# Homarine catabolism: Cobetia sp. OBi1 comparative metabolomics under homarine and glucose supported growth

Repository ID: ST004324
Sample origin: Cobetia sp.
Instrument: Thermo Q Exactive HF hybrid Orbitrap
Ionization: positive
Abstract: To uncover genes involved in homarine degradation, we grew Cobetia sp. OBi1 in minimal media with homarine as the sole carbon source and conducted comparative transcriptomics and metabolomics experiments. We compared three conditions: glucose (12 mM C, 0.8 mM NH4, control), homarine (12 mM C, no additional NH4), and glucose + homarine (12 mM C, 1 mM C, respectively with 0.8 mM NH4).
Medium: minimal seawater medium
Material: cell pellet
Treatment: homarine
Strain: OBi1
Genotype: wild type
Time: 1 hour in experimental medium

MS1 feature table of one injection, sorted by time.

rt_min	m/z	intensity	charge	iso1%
1.07	132.965	7.1e3	-	-
1.08	152.948	7.2e3	-	-
1.10	288.944	1.2e4	-	-
1.10	168.123	8.1e3	-	-
1.12	313.996	4.4e4	-	-
1.12	235.081	1.4e4	-	-
1.12	442.869	7.0e3	-	-
1.14	89.073	7.7e3	-	-
1.14	334.223	7.5e3	-	-
1.15	445.165	8.1e3	-	-
1.15	188.128	8.0e3	-	-
1.15	182.190	8.0e3	-	-
1.15	80.948	7.4e3	-	-
1.17	261.121	2.4e4	-	-
1.17	354.940	9.7e3	-	-
1.17	191.111	9.1e3	-	-
1.17	139.095	7.4e3	-	-
1.17	320.207	6.9e3	-	-
1.19	272.970	4.6e4	-	-
1.19	252.940	1.1e4	-	-
1.19	360.180	8.6e3	-	-
1.19	290.196	7.0e3	-	-
1.22	108.057	1.2e4	-	-
1.24	474.894	1.1e4	-	-
1.24	456.883	8.3e3	-	-
1.24	190.957	7.3e3	-	-
1.26	145.979	1.1e4	-	-
1.27	478.865	6.9e3	-	-
1.34	134.096	5.6e4	-	-
1.34	144.081	5.1e4	-	-
1.34	106.065	4.7e4	-	-
1.34	148.112	4.6e4	-	-
1.34	382.130	4.4e4	-	-
1.34	120.081	4.0e4	-	-
1.34	105.070	3.6e4	-	-
1.34	126.076	3.5e4	-	-
1.34	128.143	3.3e4	-	-
1.34	220.170	3.0e4	-	-
1.34	126.128	2.4e4	-	-
1.34	91.042	2.1e4	-	-
1.34	192.175	2.1e4	-	-
1.34	150.091	1.7e4	-	-
1.34	108.045	1.7e4	-	-
1.34	114.128	1.5e4	-	-
1.34	121.076	1.5e4	-	-
1.34	339.921	1.3e4	-	-
1.34	159.092	1.3e4	-	-
1.34	175.054	1.1e4	-	-
1.34	154.123	1.1e4	-	-
1.34	72.045	9.0e3	-	-
1.36	180.159	7.3e4	-	-
1.36	97.040	6.8e4	-	-
1.36	84.056	5.9e4	-	-
1.36	123.055	5.8e4	-	-
1.36	110.072	5.3e4	-	-
1.36	86.097	5.2e4	-	-
1.36	228.069	4.0e4	-	-
1.36	140.143	3.6e4	-	-
1.36	144.138	3.5e4	-	-
1.36	73.040	3.5e4	-	-
1.36	150.128	3.5e4	-	-
1.36	199.181	3.0e4	-	-
1.36	210.058	2.9e4	-	-
1.36	113.046	2.8e4	-	-
1.36	117.102	2.7e4	-	-
1.36	186.185	2.6e4	-	-
1.36	75.094	2.3e4	-	-
1.36	158.097	2.2e4	-	-
1.36	179.064	1.6e4	-	-
1.36	226.053	1.5e4	-	-
1.36	245.096	1.5e4	-	-
1.36	107.071	1.5e4	-	-
1.36	70.041	1.4e4	-	-
1.36	228.232	1.4e4	-	-
1.36	113.060	1.2e4	-	-
1.36	139.087	1.0e4	-	-
1.36	336.326	9.1e3	-	-
1.36	297.192	7.5e3	-	-
1.37	678.507	6.7e4	1	51
1.37	589.519	5.9e4	1	37
1.37	720.553	5.8e4	1	49
1.37	806.591	5.7e4	1	48
1.37	820.606	5.5e4	1	48
1.37	549.488	5.1e4	1	45
1.37	746.569	4.9e4	1	58
1.37	735.517	4.9e4	1	48
1.37	338.056	4.1e4	-	-
1.37	603.535	4.1e4	1	37
1.37	733.556	3.2e4	1	56
1.37	575.504	2.9e4	-	-
1.37	757.496	2.8e4	-	-
1.37	312.229	2.5e4	-	-
1.37	761.531	1.9e4	-	-
1.37	760.586	1.8e4	-	-
1.37	721.503	1.7e4	-	-
1.37	161.096	1.7e4	-	-
1.37	775.547	1.6e4	-	-
1.37	591.534	1.6e4	-	-
1.37	750.528	1.5e4	-	-
1.37	140.011	1.5e4	-	-
1.37	226.211	1.1e4	-	-
1.37	67.042	9.1e3	-	-
1.37	239.149	8.3e3	-	-
1.37	145.134	8.0e3	-	-
1.37	399.972	7.4e3	-	-
1.39	692.521	7.7e4	1	47
1.39	706.537	6.3e4	1	46
1.39	520.355	3.8e4	-	-
1.39	760.552	1.7e4	-	-
1.39	164.107	1.2e4	-	-
1.39	108.058	1.0e4	-	-
1.39	73.065	9.8e3	-	-
1.39	180.102	8.0e3	-	-
1.42	384.978	3.4e4	-	-
1.42	770.533	1.4e4	-	-
1.42	85.040	1.2e4	-	-
1.42	316.285	9.8e3	-	-
1.42	150.112	9.7e3	-	-
1.42	139.075	7.5e3	-	-
1.44	756.518	7.9e4	1	40
1.44	744.554	7.3e4	1	49
1.44	688.491	2.7e4	-	-
1.44	742.502	2.3e4	-	-
1.44	702.507	2.2e4	-	-
1.44	744.516	1.9e4	-	-
1.44	521.358	1.2e4	-	-
1.44	784.549	1.2e4	-	-
1.44	662.475	1.1e4	-	-
1.44	218.212	1.1e4	-	-
1.44	149.117	8.7e3	-	-
1.44	364.233	8.4e3	-	-
1.46	682.363	7.0e4	1	37
1.46	654.332	6.6e4	1	36
1.46	596.465	3.8e4	1	33
1.46	464.373	3.8e4	-	-
1.46	157.170	3.4e4	-	-
1.46	400.992	3.0e4	-	-
1.46	554.176	2.3e4	-	-
1.46	695.359	1.6e4	-	-
1.46	306.191	9.6e3	-	-
1.46	279.159	9.2e3	-	-
1.47	492.405	5.8e4	1	37
1.47	449.338	5.8e4	1	26
1.47	870.525	5.2e4	1	58
1.47	664.491	4.3e4	1	38
1.47	190.050	4.1e4	-	-
1.47	447.347	4.0e4	1	31
1.47	858.525	3.8e4	1	45
1.47	628.195	1.8e4	-	-
1.47	466.176	1.7e4	-	-
1.47	758.569	1.6e4	-	-
1.47	480.157	1.6e4	-	-
1.47	193.134	1.6e4	-	-
1.47	121.029	1.4e4	-	-
1.47	536.165	1.4e4	-	-
1.47	359.966	1.3e4	-	-
1.47	478.353	1.2e4	-	-
1.47	354.939	8.6e3	-	-
1.47	475.298	7.7e3	-	-
1.49	744.593	2.9e4	-	-
1.49	169.086	2.3e4	-	-
1.49	772.624	2.0e4	1	43
1.49	568.434	1.8e4	-	-
1.49	334.222	1.1e4	-	-
1.49	384.359	8.8e3	-	-
1.51	841.690	7.2e4	1	39
1.51	288.217	1.7e4	-	-
1.51	123.081	1.5e4	-	-
1.51	362.217	9.4e3	-	-
1.54	853.682	2.1e4	1	63
1.54	119.086	2.1e4	-	-
1.54	488.301	1.4e4	-	-
1.54	350.218	9.5e3	-	-
1.54	72.045	9.0e3	-	-
1.54	144.102	7.5e3	-	-
1.56	330.264	1.4e4	-	-
1.56	135.081	8.1e3	-	-
1.58	473.265	7.5e4	1	35
1.58	814.662	3.0e4	1	31
1.58	408.223	2.8e4	-	-
1.58	304.176	2.4e4	-	-
1.58	109.076	2.2e4	-	-
1.58	255.159	2.1e4	-	-
1.58	380.192	1.5e4	-	-
1.58	332.280	1.5e4	-	-
1.58	348.202	1.0e4	-	-
1.58	272.258	9.8e3	-	-
1.59	300.217	6.1e4	-	-
1.59	404.207	5.3e4	-	-
1.59	394.353	8.1e3	-	-
1.61	272.186	2.0e4	-	-
1.61	269.211	1.3e4	-	-
1.61	135.047	8.0e3	-	-
1.63	387.180	2.7e4	-	-
1.63	445.233	2.7e4	1	24
1.63	316.212	1.5e4	-	-
1.63	290.196	1.3e4	-	-
1.63	195.138	9.2e3	-	-
1.63	663.453	7.4e3	-	-
1.63	208.181	7.0e3	-	-
1.64	288.290	2.4e4	-	-
1.64	172.170	1.3e4	-	-
1.64	171.138	1.3e4	-	-
1.64	176.139	1.3e4	-	-
1.64	117.139	8.4e3	-	-
1.66	405.210	1.5e4	-	-
1.66	239.128	1.4e4	-	-
1.66	101.060	1.3e4	-	-
1.66	346.222	1.0e4	-	-
1.68	103.087	7.1e4	-	-
1.68	274.201	2.1e4	-	-
1.70	192.138	1.5e4	-	-
1.70	230.175	9.3e3	-	-
1.70	105.034	8.7e3	-	-
1.70	181.122	8.0e3	-	-
1.71	158.154	3.7e4	-	-
1.71	163.075	2.2e4	-	-
1.71	360.202	1.4e4	-	-
1.71	262.165	1.3e4	-	-
1.71	164.107	9.5e3	-	-
1.71	202.144	9.5e3	-	-
1.71	280.175	9.1e3	-	-
1.71	109.065	8.4e3	-	-
1.71	101.116	8.3e3	-	-
1.73	113.060	2.2e4	-	-
1.73	217.107	2.0e4	-	-
1.73	98.985	1.7e4	-	-
1.73	318.191	1.4e4	-	-
1.73	207.159	1.3e4	-	-
1.73	108.058	1.2e4	-	-
1.73	284.186	1.2e4	-	-
1.73	224.186	1.0e4	-	-
1.73	191.164	9.8e3	-	-
1.73	362.217	8.6e3	-	-
1.73	208.191	8.1e3	-	-
1.73	183.149	7.6e3	-	-
1.73	99.044	7.1e3	-	-
1.73	227.071	7.1e3	-	-
1.75	251.185	5.3e4	-	-
1.75	149.060	1.6e4	-	-
1.75	245.186	1.2e4	-	-
1.75	121.101	1.2e4	-	-
1.75	234.134	9.9e3	-	-
1.75	145.979	9.9e3	-	-
1.75	211.133	9.6e3	-	-
1.75	188.128	8.5e3	-	-
1.75	243.055	8.2e3	-	-
1.75	114.128	8.2e3	-	-
1.75	189.020	7.5e3	-	-
1.76	322.186	6.2e4	-	-
1.76	294.155	2.5e4	-	-
1.76	164.136	1.3e4	-	-
1.76	139.075	9.7e3	-	-
1.78	123.081	2.2e4	-	-
1.78	220.133	1.5e4	-	-
1.78	564.359	1.2e4	-	-
1.78	316.321	8.0e3	-	-
1.80	260.186	2.6e4	-	-
1.80	520.333	2.0e4	-	-
1.80	104.037	1.6e4	-	-
1.80	320.207	1.1e4	-	-
1.80	243.207	1.1e4	-	-
1.80	123.117	9.7e3	-	-
1.80	186.185	9.6e3	-	-
1.80	294.191	8.7e3	-	-
1.82	302.244	2.6e4	-	-
1.82	198.185	2.3e4	-	-
1.82	246.170	1.3e4	-	-
1.82	208.170	1.2e4	-	-
1.82	73.065	1.1e4	-	-
1.82	266.173	1.1e4	-	-
1.82	124.112	1.0e4	-	-
1.82	180.175	8.9e3	-	-
1.82	352.233	8.7e3	-	-
1.82	182.118	8.7e3	-	-
1.82	117.139	8.5e3	-	-
1.82	130.123	8.5e3	-	-
1.82	155.107	8.0e3	-	-
1.82	236.916	7.8e3	-	-
1.82	216.196	7.5e3	-	-
1.83	180.102	3.8e4	-	-
1.83	476.307	3.4e4	-	-
1.83	149.117	1.6e4	-	-
1.83	146.118	1.2e4	-	-
1.83	237.170	9.7e3	-	-
1.83	168.123	8.1e3	-	-
1.83	443.031	7.9e3	-	-
1.85	432.281	6.8e4	1	22
1.85	188.958	4.6e4	-	-
1.85	190.957	4.4e4	-	-
1.85	135.047	8.4e3	-	-
1.87	174.149	1.9e4	-	-
1.87	286.156	9.9e3	-	-
1.88	193.143	3.7e4	-	-
1.88	164.074	2.4e4	-	-
1.88	210.170	1.8e4	-	-
1.88	187.079	1.4e4	-	-
1.88	183.102	1.4e4	-	-
1.88	223.154	8.9e3	-	-
1.88	234.918	8.4e3	-	-
1.88	475.297	8.2e3	-	-
1.88	304.176	7.2e3	-	-
1.90	383.102	3.4e4	-	-
1.90	135.102	2.9e4	-	-
1.90	231.170	1.4e4	-	-
1.90	279.019	1.1e4	-	-
1.90	238.201	1.1e4	-	-
1.90	310.045	1.1e4	-	-
1.90	184.170	8.7e3	-	-
1.90	405.085	7.6e3	-	-
1.92	385.110	3.7e4	-	-
1.92	165.113	1.0e4	-	-
1.92	186.149	1.0e4	-	-
1.92	135.097	8.6e3	-	-
1.92	84.045	7.0e3	-	-
1.94	218.175	1.9e4	-	-
1.94	156.138	1.7e4	-	-
1.94	347.243	1.5e4	-	-
1.94	335.978	1.5e4	-	-
1.94	315.158	8.4e3	-	-
1.94	160.153	7.8e3	-	-
1.94	399.972	7.5e3	-	-
1.95	230.175	3.3e4	-	-
1.95	212.165	3.2e4	-	-
1.95	219.113	2.4e4	-	-
1.95	275.233	2.2e4	-	-
1.95	327.201	1.5e4	-	-
1.95	134.090	1.4e4	-	-
1.95	384.146	8.9e3	-	-
1.95	218.211	8.4e3	-	-
1.95	288.181	7.7e3	-	-
1.95	350.217	7.3e3	-	-
1.97	262.238	1.5e4	-	-
1.97	111.081	1.3e4	-	-
1.97	240.232	9.7e3	-	-
1.97	394.353	7.2e3	-	-
1.99	123.081	1.8e4	-	-
1.99	202.086	1.1e4	-	-
1.99	245.095	8.2e3	-	-
2.00	283.175	3.3e4	-	-
2.00	179.128	9.5e3	-	-
2.00	185.184	7.2e3	-	-
2.02	143.107	3.7e4	-	-
2.02	230.140	2.0e4	-	-
2.02	125.096	1.4e4	-	-
2.02	195.081	1.4e4	-	-
2.02	368.098	1.3e4	-	-
2.02	344.299	1.1e4	-	-
2.02	196.154	1.1e4	-	-
2.02	209.139	1.1e4	-	-
2.02	438.379	1.0e4	-	-
2.02	172.133	9.3e3	-	-
2.04	196.097	5.6e4	-	-
2.04	192.160	3.4e4	-	-
2.04	130.065	1.4e4	-	-
2.04	185.117	1.1e4	-	-
2.04	286.117	9.8e3	-	-
2.04	332.186	9.7e3	-	-
2.04	362.217	9.0e3	-	-
2.04	202.144	7.8e3	-	-
2.04	168.138	6.9e3	-	-
2.06	144.927	1.0e4	-	-
2.06	137.060	9.4e3	-	-
2.06	186.113	8.6e3	-	-
2.06	346.223	7.9e3	-	-
2.07	167.107	2.3e4	-	-
2.07	248.186	1.9e4	-	-
2.07	296.141	1.3e4	-	-
2.07	183.149	9.2e3	-	-
2.07	392.288	7.8e3	-	-
2.07	117.139	7.6e3	-	-
2.09	343.295	3.9e4	-	-
2.09	400.888	1.1e4	-	-
2.09	384.358	9.1e3	-	-
2.09	316.321	8.9e3	-	-
2.09	210.107	8.2e3	-	-
2.09	140.986	6.9e3	-	-
2.11	344.207	1.3e4	-	-
2.11	453.344	1.1e4	-	-
2.11	100.040	8.7e3	-	-
2.11	354.940	8.4e3	-	-
2.11	101.116	7.0e3	-	-
2.12	198.149	3.2e4	-	-
2.12	216.159	2.7e4	-	-
2.12	261.217	1.7e4	-	-
2.12	151.087	1.1e4	-	-
2.12	186.149	7.8e3	-	-
2.12	359.209	7.8e3	-	-
2.12	166.059	7.8e3	-	-
2.12	337.047	7.7e3	-	-
2.12	199.144	7.1e3	-	-
2.12	227.065	7.1e3	-	-
2.14	148.061	9.2e3	-	-
2.18	240.181	3.3e4	-	-
2.18	115.095	3.1e4	-	-
2.18	237.123	2.4e4	-	-
2.18	177.112	1.1e4	-	-
2.19	474.894	8.0e3	-	-
2.19	721.506	6.9e3	-	-
2.21	141.066	4.1e4	-	-
